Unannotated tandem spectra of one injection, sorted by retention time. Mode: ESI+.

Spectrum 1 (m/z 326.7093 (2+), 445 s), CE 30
89.060 999
133.086 575
177.112 254
73.029 167
80.055 158
102.068 126
155.099 107
124.081 82
221.138 80
199.125 75
87.044 74
58.042 50
318.196 41
98.984 41
459.280 38
164.104 37
90.063 32
146.094 31
503.306 28
415.253 26
134.089 25
283.175 22
107.070 20
111.073 20
73.065 19
131.070 19
130.086 19
318.698 16
175.612 14
151.097 14
199.627 14
168.107 13
371.227 13
243.152 12
177.614 12
102.569 12

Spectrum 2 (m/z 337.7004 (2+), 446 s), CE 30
89.060 999
525.289 586
133.086 388
481.263 284
87.044 254
569.315 204
188.103 195
437.237 179
124.076 159
177.112 131
210.117 130
144.077 122
329.189 113
196.097 110
232.130 100
166.090 89
214.109 84
283.175 83
570.323 80
657.365 76
101.060 71
131.071 64
482.265 63
86.097 61
329.690 54
212.463 51
465.675 51
92.327 50
116.071 48
53.693 48
221.567 46
67.016 44
323.269 44
57.201 42
73.029 42
156.059 42

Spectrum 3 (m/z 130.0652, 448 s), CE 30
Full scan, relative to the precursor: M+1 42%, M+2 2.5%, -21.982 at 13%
70.063 999
106.204 726
60.318 673
87.752 650
52.529 649
54.224 639

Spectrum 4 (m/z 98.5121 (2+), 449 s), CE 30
81.070 999
79.055 353
87.004 242
113.964 219
70.066 182
72.938 145
55.055 132
131.974 129
96.009 108
57.935 102
69.832 102
71.050 100
56.050 67
105.510 56
84.513 54
90.947 53
70.634 53
89.506 53
53.039 52
76.224 52
177.012 52

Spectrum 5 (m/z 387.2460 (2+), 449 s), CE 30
87.044 999
89.060 648
133.086 362
369.728 193
177.112 129
221.139 93
73.029 92
67.885 89
131.070 89
80.055 71
370.232 70
243.152 60
97.426 58
228.644 54
250.657 51
318.196 50
59.050 43
90.063 41
199.125 40
88.047 38
361.215 36
73.065 36
175.096 35
67.881 33
113.060 33
103.039 31
547.333 30
58.042 30
102.067 29
518.316 29
124.081 28
155.099 27
107.070 23
503.310 22
564.355 22
360.708 21

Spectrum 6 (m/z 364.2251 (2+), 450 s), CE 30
89.060 999
87.044 627
103.039 612
133.086 568
177.112 225
302.142 199
59.050 199
338.194 195
221.139 191
103.076 188
347.198 156
80.055 144
73.029 141
346.169 135
243.152 135
102.067 127
199.125 110
132.011 103
131.070 79
265.163 69
338.697 64
130.066 62
175.097 62
190.630 56
58.042 55
125.711 52
424.513 52
155.099 51
717.508 51
54.356 50
191.090 48
86.097 47
55.909 46
466.173 46
241.991 45

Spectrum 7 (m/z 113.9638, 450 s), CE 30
97.425 999
68.250 761
68.246 577
61.642 376
61.711 283
100.686 280
76.790 276

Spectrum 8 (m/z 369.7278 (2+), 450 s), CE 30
87.044 999
89.060 568
133.086 299
73.029 126
177.112 123
59.050 80
221.138 66
131.070 64
101.060 53
102.068 52
68.387 49
80.055 45
103.039 44
199.125 41
175.096 33
97.426 33
219.123 29
73.065 26
113.060 26
88.048 25
117.091 23
90.063 21
503.300 21
243.151 21
97.420 19
353.178 16
369.726 15
239.148 15
155.099 15
95.085 15
130.328 15
82.437 14
98.667 14
59.174 14
134.090 13
76.263 13

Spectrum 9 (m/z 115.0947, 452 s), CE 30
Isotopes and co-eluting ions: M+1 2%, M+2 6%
68.904 999
97.427 559
103.016 377
70.290 343

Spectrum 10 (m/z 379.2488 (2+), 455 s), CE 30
89.060 999
133.086 601
362.222 456
340.210 280
177.112 226
87.044 203
97.425 186
73.029 177
80.055 147
362.724 121
221.140 118
243.151 113
199.125 83
340.712 80
102.068 79
124.081 72
175.076 65
131.070 56
86.097 49
149.059 45
370.735 42
134.090 41
90.063 40
186.025 39
109.248 38
235.097 37
58.042 37
238.212 36
500.476 35
97.511 35
223.083 34
192.734 33
71.660 33
129.359 32
55.607 31
111.080 29

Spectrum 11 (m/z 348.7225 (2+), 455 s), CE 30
89.060 999
133.086 542
177.112 255
73.029 187
80.055 148
102.067 119
199.125 119
221.138 116
87.044 91
155.099 85
340.209 81
124.081 64
58.042 49
90.063 37
503.305 36
243.151 36
164.104 35
459.279 33
146.094 32
340.711 28
134.089 25
73.065 24
107.070 22
130.086 21
283.175 21
547.332 21
131.070 19
199.627 19
177.614 17
221.640 17
415.253 17
239.149 16
103.039 15
111.073 15
265.164 14
318.196 13

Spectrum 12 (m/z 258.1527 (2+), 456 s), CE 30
164.094 999
116.071 214
195.611 199
70.066 159
164.596 143
126.091 132
186.605 105
134.084 73
390.213 62
275.151 43
240.160 42
196.110 34
166.086 32
97.424 30
86.096 29
125.082 26
327.180 26
110.071 24
124.075 24
484.140 22
60.162 21
127.093 20
104.176 20
76.792 19

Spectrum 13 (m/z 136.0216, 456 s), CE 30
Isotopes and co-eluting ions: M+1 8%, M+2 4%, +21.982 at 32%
68.558 999
136.021 746
97.424 599
94.904 295
70.928 290
53.113 253

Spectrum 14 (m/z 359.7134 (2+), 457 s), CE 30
89.060 999
133.086 469
569.315 354
351.200 351
525.288 350
481.264 258
177.112 179
188.103 154
232.129 131
166.090 127
351.703 123
144.077 123
613.339 116
87.044 106
210.116 105
437.236 83
90.063 82
570.322 73
482.265 63
526.293 62
254.142 61
67.016 61
701.386 45
614.343 43
341.148 43
131.070 40
73.029 39
86.097 37
134.089 37
283.173 35
175.095 34
382.956 34
460.833 34
65.620 33
97.423 33
489.454 33

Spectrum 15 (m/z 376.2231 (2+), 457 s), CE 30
70.066 999
263.139 694
376.223 645
86.097 159
211.144 134
183.149 127
87.044 117
97.423 69
166.086 51
264.142 42
103.039 38
89.060 35
217.135 33
133.086 30
120.080 26
245.131 23
237.076 23
59.050 23
98.060 22
193.048 20
172.116 18
177.113 18
126.055 17
169.135 16
175.097 16
91.340 12
164.062 12
212.147 12

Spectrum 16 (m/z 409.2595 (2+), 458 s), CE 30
87.044 999
89.060 598
133.086 377
391.742 166
177.112 165
73.029 100
131.070 99
80.055 79
392.243 74
221.139 73
102.068 62
199.125 50
68.370 46
250.657 37
228.644 37
59.050 37
68.367 36
113.059 35
251.665 35
229.652 34
88.047 34
73.065 34
772.254 33
340.212 32
124.082 32
243.151 31
90.063 31
97.422 30
97.427 28
175.097 28
58.042 27
547.330 26
294.682 25
219.124 23
207.640 23
206.631 23

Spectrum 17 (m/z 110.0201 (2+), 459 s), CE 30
68.147 999
97.425 573
125.319 180
191.532 173
63.092 171
66.056 160
51.270 140

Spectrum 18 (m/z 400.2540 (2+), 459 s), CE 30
87.044 999
89.060 266
383.228 146
133.086 130
101.060 108
73.029 108
59.050 102
103.039 85
400.257 59
131.070 58
97.422 51
177.112 50
219.123 47
86.096 38
191.091 30
103.076 22
207.113 21
117.091 21
80.055 21
325.186 19
143.118 19
771.539 18
88.047 18
384.234 15
107.070 15
587.074 15
653.270 14
199.125 14
221.139 14
355.196 14
96.515 14
147.101 14
106.463 14
71.086 13
591.881 13
325.753 13

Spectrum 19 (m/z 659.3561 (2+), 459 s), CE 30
659.356 999
229.155 923
1089.557 305
226.155 246
228.098 238
157.061 231
985.571 191
129.102 184
333.140 180
175.071 148
493.289 123
1090.562 107
147.077 96
246.109 92
986.577 80
315.131 78
230.158 75
472.293 74
120.081 73
157.097 71
376.224 70
650.854 70
159.077 69
181.097 69
650.352 68
268.129 67
700.438 58
102.055 55
313.187 55
129.066 53
757.429 49
536.803 49
942.488 48
592.346 48
307.213 46
593.809 46

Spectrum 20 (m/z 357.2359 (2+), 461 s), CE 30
89.060 999
133.086 582
340.209 476
177.112 237
340.711 177
221.139 168
73.029 149
80.055 133
199.125 128
102.068 125
87.044 96
243.152 80
155.099 72
124.081 51
459.280 47
90.063 46
503.305 43
146.094 32
86.097 31
103.039 31
58.042 30
221.640 30
68.036 29
547.333 29
199.627 28
265.165 28
415.252 26
134.089 25
318.196 24
130.086 23
283.175 21
107.070 21
348.721 19
111.073 19
131.070 19
155.601 17

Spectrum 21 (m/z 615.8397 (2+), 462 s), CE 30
229.155 999
615.842 394
493.289 368
131.081 293
1002.524 280
159.077 268
226.155 233
536.806 197
129.102 175
606.835 132
493.791 131
120.081 127
1003.528 107
246.109 102
537.304 89
157.097 87
607.337 77
97.425 70
181.097 66
985.556 65
185.092 65
376.224 65
527.799 65
700.434 64
268.129 63
171.112 59
550.293 58
472.290 58
230.158 57
223.108 55
757.418 43
115.087 43
307.213 42
325.223 41
210.160 40
173.129 40

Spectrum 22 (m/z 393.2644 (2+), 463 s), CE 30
89.060 999
133.086 527
87.044 382
177.112 195
103.039 170
723.435 104
740.464 103
221.139 95
73.029 67
741.466 62
149.024 60
131.070 58
724.444 53
150.027 47
151.028 46
134.089 42
59.050 39
80.055 39
90.063 35
86.096 33
58.042 31
306.151 29
70.065 25
199.125 24
306.840 24
103.075 23
60.246 22
500.560 22
187.216 22
69.376 21
58.950 21
111.192 20

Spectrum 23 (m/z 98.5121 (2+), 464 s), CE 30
81.070 999
87.004 278
79.055 250
57.935 191
55.055 172
72.938 172
113.964 143
131.974 133
96.009 132
68.536 129
70.066 117
68.540 114
97.010 109
71.050 74
152.933 64
70.182 63
58.914 60
159.835 58
165.871 57
55.697 55

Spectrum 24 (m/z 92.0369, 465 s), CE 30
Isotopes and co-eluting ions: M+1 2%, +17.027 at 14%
89.002 999
52.019 493
58.584 271
77.210 265
52.801 249

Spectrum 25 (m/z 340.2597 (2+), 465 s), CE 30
114.091 999
340.259 342
89.060 256
331.254 149
133.086 134
209.165 112
96.081 99
566.428 73
73.029 70
80.055 64
68.271 60
87.044 60
322.250 54
113.107 53
331.756 51
228.159 47
115.094 40
59.050 40
453.343 39
177.112 39
102.068 34
226.191 31
436.317 30
435.332 29
69.070 28
97.422 27
124.081 21
58.042 19
130.086 18
237.076 17
452.359 16
408.682 15
73.065 15
295.212 14
117.091 14
326.022 14

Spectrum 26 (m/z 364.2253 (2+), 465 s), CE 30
89.060 999
103.039 857
133.086 561
87.044 401
177.112 277
59.050 216
103.075 215
347.199 209
73.029 184
80.055 177
221.138 176
243.151 172
102.067 156
199.125 148
124.081 101
131.070 81
155.099 80
355.712 69
147.065 67
347.701 53
146.093 51
265.165 48
73.065 45
58.042 45
459.278 44
243.653 43
503.308 42
113.059 39
134.089 39
175.096 39
90.063 38
147.101 37
191.091 37
235.118 35
251.666 32
107.070 32

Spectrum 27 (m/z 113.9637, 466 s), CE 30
97.422 999
93.479 248
78.888 236
50.313 220

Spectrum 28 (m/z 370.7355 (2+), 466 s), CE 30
89.060 999
133.086 540
177.112 242
73.029 186
221.138 142
80.055 138
362.222 129
199.125 124
102.067 107
87.044 93
155.099 81
124.081 60
243.152 49
58.042 47
362.724 38
90.063 34
547.332 33
503.306 33
131.070 27
164.104 26
459.280 25
73.065 24
265.165 24
221.640 22
134.089 22
107.070 20
283.175 20
177.614 20
199.627 19
146.094 19
103.039 18
111.073 17
591.357 16
130.086 14
239.149 14
80.556 12

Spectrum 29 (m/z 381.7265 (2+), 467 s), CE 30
89.060 999
133.086 472
373.214 367
182.081 345
569.315 314
613.341 260
525.288 216
210.116 190
177.112 173
188.103 172
87.044 161
164.071 157
373.715 129
232.130 120
481.260 117
166.090 112
68.195 92
254.143 83
657.365 73
614.340 72
144.077 71
364.227 68
337.176 65
570.321 59
90.063 54
526.294 49
175.096 45
97.422 44
73.029 42
221.138 40
283.175 39
134.089 38
124.076 37
67.016 36
482.260 35
437.236 35

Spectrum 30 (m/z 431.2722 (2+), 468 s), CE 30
87.044 999
89.060 719
133.086 396
413.753 186
177.112 120
68.251 94
73.029 92
131.070 88
228.644 84
414.252 81
221.139 70
250.656 64
243.152 62
97.425 53
199.125 53
80.055 50
73.065 45
90.063 41
102.068 41
88.047 40
219.123 39
229.651 38
207.638 36
251.667 36
405.242 36
103.039 31
113.060 31
175.096 29
608.381 29
652.408 28
157.086 25
772.322 25
606.367 25
155.099 25
134.090 24
239.149 24

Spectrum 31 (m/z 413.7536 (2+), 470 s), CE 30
87.044 999
89.060 665
133.086 364
177.112 145
59.050 113
73.029 111
101.060 75
131.070 69
103.039 65
102.067 63
80.055 61
221.139 60
113.059 50
117.091 49
239.149 46
88.047 44
73.065 43
70.066 37
199.125 35
157.086 30
175.096 30
95.049 28
219.122 27
124.081 23
58.042 23
90.063 21
243.152 19
241.578 19
151.076 18
195.122 17
770.969 17
86.097 17
175.132 16
107.071 16
593.815 16
694.414 16

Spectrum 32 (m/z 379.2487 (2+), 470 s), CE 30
89.060 999
133.086 573
362.222 501
177.112 210
73.029 150
362.724 149
221.139 138
80.055 130
102.068 117
87.044 108
199.125 108
243.152 81
124.081 66
370.736 54
155.099 42
90.063 40
58.042 37
265.165 37
503.306 36
547.331 36
103.039 33
371.232 31
134.089 31
221.640 29
318.196 25
73.065 25
199.627 23
146.094 22
459.280 22
340.209 22
107.070 22
111.073 19
591.360 19
131.070 19
229.652 17
130.086 17

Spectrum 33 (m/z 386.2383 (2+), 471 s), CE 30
89.060 999
103.039 661
133.086 570
87.044 471
369.212 224
177.112 212
221.139 157
73.029 135
360.207 132
80.055 117
131.070 96
59.050 95
102.068 92
199.125 91
243.152 76
377.725 74
369.714 72
103.075 69
147.065 62
109.057 59
340.209 57
155.099 51
360.708 50
124.081 47
191.091 43
294.167 41
175.097 41
272.154 40
235.118 39
107.070 37
265.165 37
90.063 36
368.719 35
206.115 34
250.141 32
229.652 31

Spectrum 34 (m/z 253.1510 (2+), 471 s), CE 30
85.029 999
162.612 498
155.604 451
183.636 395
122.027 349
95.086 338
81.070 309
384.275 298
109.101 283
98.984 280
60.081 234
67.055 215
69.070 210
68.198 186
121.101 135
272.185 131
258.170 122
144.102 117
76.022 113
260.149 113
107.086 103
105.001 96
286.201 93
156.106 93
184.137 90
162.113 87
163.113 87
55.055 71
148.596 71
86.990 68
87.044 66
187.148 65
83.086 65
149.096 63
99.044 58
97.427 57

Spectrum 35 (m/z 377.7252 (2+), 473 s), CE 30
89.060 999
103.039 657
133.086 535
87.044 373
177.112 211
73.029 167
221.138 115
80.055 110
199.125 98
59.050 92
102.067 80
103.075 70
131.070 69
369.212 66
250.141 54
206.115 54
147.065 53
243.151 50
109.057 50
124.081 48
155.099 48
272.154 48
228.128 47
340.209 45
184.102 40
90.063 39
235.118 34
129.054 34
191.091 33
369.713 33
107.070 32
58.042 30
73.065 29
175.096 25
134.089 25
221.640 23

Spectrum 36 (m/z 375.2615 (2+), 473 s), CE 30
83.049 999
591.421 257
375.261 228
158.118 186
116.107 154
592.422 90
87.044 71
116.071 68
72.081 66
98.096 63
115.075 52
84.053 42
127.075 41
103.039 38
434.310 29
89.060 29
296.214 22
113.059 21
81.070 18
88.076 18
55.055 18
97.428 17
97.421 17
99.080 15
186.148 14
70.066 14
133.085 13
59.050 12
159.121 12
94.034 11
116.078 11
65.714 10
573.408 10
100.076 10

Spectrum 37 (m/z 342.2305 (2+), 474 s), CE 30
89.060 999
193.050 888
133.086 616
177.113 404
199.124 389
80.055 283
102.068 241
73.029 232
325.205 232
87.044 150
124.081 147
155.099 126
86.096 120
243.150 112
59.050 102
281.805 91
58.042 90
198.060 89
101.619 88
326.586 82
70.765 82
192.064 82
88.329 81
67.607 75
82.552 71

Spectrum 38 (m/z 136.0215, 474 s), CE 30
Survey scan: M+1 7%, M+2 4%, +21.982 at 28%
136.022 999
123.128 271

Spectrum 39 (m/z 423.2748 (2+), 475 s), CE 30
89.060 999
180.102 717
133.086 579
303.171 512
384.235 286
87.044 238
167.070 214
177.112 183
384.736 127
102.068 122
68.146 111
73.029 108
221.139 99
392.748 86
80.055 80
124.075 72
103.039 71
406.248 71
97.425 66
199.125 61
243.152 47
131.070 45
90.063 44
406.751 36
155.099 34
73.065 30
107.071 28
221.641 27
124.082 25
243.654 24
193.084 23
282.498 23
94.713 22
325.432 21
156.492 21
229.650 21

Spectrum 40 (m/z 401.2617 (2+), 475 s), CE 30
89.060 999
133.086 566
384.235 408
177.112 227
73.029 164
384.737 161
221.138 147
80.055 134
102.067 125
199.125 99
87.044 97
392.748 95
243.151 88
124.081 61
155.099 52
58.042 42
265.165 40
393.250 39
90.063 37
547.332 36
134.089 28
73.065 27
591.358 26
503.306 26
131.070 26
146.094 25
340.210 22
243.653 22
221.640 21
229.651 21
362.221 18
251.664 18
385.238 17
107.070 17
111.073 16
130.086 16

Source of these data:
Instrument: Thermo Scientific Q Exactive Plus
